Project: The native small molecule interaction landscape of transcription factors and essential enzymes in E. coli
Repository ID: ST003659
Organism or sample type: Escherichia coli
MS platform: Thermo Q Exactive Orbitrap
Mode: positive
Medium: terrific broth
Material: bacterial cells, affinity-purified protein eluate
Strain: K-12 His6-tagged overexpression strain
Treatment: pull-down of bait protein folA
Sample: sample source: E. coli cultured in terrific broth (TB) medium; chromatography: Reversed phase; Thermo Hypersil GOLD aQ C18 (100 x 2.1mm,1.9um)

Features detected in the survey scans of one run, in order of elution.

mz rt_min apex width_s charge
111.091 0.09 4.6e4 18 -
162.148 0.11 2.3e4 14 -
146.925 0.13 2.4e4 10 -
248.128 0.18 2.5e4 14 -
332.146 0.20 4.0e4 14 -
323.180 0.22 5.3e4 12 -
189.016 0.22 3.7e4 18 -
203.243 0.24 6.3e4 10 -
250.890 0.26 2.9e4 15 -
130.987 0.26 2.6e4 10 -
146.010 0.31 3.5e4 18 -
196.070 0.31 2.4e4 9 -
248.888 0.33 2.7e4 10 -
238.245 0.37 3.8e4 8 -
184.919 0.37 2.3e4 17 -
323.172 0.39 3.2e4 19 -
361.149 0.41 4.2e4 28 -
364.148 0.41 3.9e4 12 -
305.099 0.43 5.5e4 30 -
323.181 0.43 2.5e4 12 -
293.243 0.46 5.4e4 41 -
208.938 0.46 3.1e4 8 -
502.085 0.52 4.0e4 5 -
365.147 0.52 3.4e4 23 -
152.070 0.54 4.0e4 5 -
120.123 0.54 3.2e4 18 -
224.257 0.56 3.8e4 44 -
319.167 0.58 4.7e4 41 -
415.131 0.58 3.8e4 26 -
215.032 0.58 2.8e4 12 -
350.158 0.61 4.8e4 31 -
300.012 0.63 4.2e4 35 -
311.163 0.63 2.9e4 13 -
118.095 0.63 2.3e4 17 -
246.077 0.65 4.4e4 13 -
214.034 0.65 3.2e4 40 -
196.070 0.65 3.1e4 15 -
704.800 0.65 3.0e4 18 -
339.007 0.69 5.1e4 32 -
260.020 0.69 3.7e4 9 -
250.890 0.69 2.6e4 12 -
365.192 0.71 4.3e4 13 -
144.138 0.71 4.1e4 35 -
260.885 0.71 3.9e4 12 -
375.138 0.73 4.7e4 18 -
363.183 0.76 3.9e4 10 -
222.962 0.76 2.8e4 21 -
329.246 0.78 5.1e4 32 -
302.218 0.78 3.0e4 5 -
137.115 0.78 2.1e4 14 -
403.176 0.80 3.8e4 12 -
297.212 0.84 8.1e4 13 -
258.223 0.84 6.5e4 21 -
234.822 1.14 8.1e4 8 -
276.906 1.16 8.0e4 9 -
310.886 1.22 7.9e4 16 -
1031.777 1.24 8.1e4 7 -
415.035 1.26 8.3e4 9 -
666.981 1.30 8.1e4 6 -
384.011 1.30 8.0e4 28 -
1191.852 1.32 6.0e4 8 -
165.136 1.33 8.2e4 19 -
560.015 1.33 8.2e4 11 -
117.986 1.35 4.4e4 15 -
146.154 1.37 5.8e4 13 -
322.037 1.41 7.3e4 22 -
575.111 1.41 6.0e4 30 -
326.858 1.50 4.8e4 7 -
112.073 1.50 4.7e4 10 -
341.995 1.54 8.1e4 24 -
1391.373 1.54 6.8e4 29 -
531.147 1.54 6.2e4 16 -
407.967 1.56 8.2e4 15 -
731.924 1.56 4.1e4 9 -
118.020 1.58 4.1e4 18 -
155.920 1.64 4.9e4 10 -
317.218 1.68 4.8e4 16 -
235.331 1.70 8.3e4 15 -
804.755 1.70 5.5e4 19 -
185.889 1.70 3.3e4 16 -
738.809 1.73 4.8e4 13 -
170.950 1.73 3.4e4 9 -
204.251 1.77 7.5e4 5 -
220.894 1.77 6.8e4 47 -
293.243 1.77 4.3e4 15 -
224.257 1.79 4.2e4 13 -
173.078 1.87 3.0e4 10 -
326.858 1.89 6.7e4 56 -
222.889 1.89 3.2e4 13 -
118.093 1.94 3.3e4 15 -
687.960 1.96 5.6e4 8 -
180.901 1.96 3.4e4 10 -
1391.370 1.98 4.7e4 9 -
364.148 1.98 3.6e4 9 -
134.117 2.02 4.7e4 69 -
334.873 2.02 4.0e4 22 -
146.925 2.07 6.2e4 39 -
204.247 2.07 3.4e4 14 -
204.251 2.09 7.7e4 14 -
260.886 2.09 5.5e4 42 -
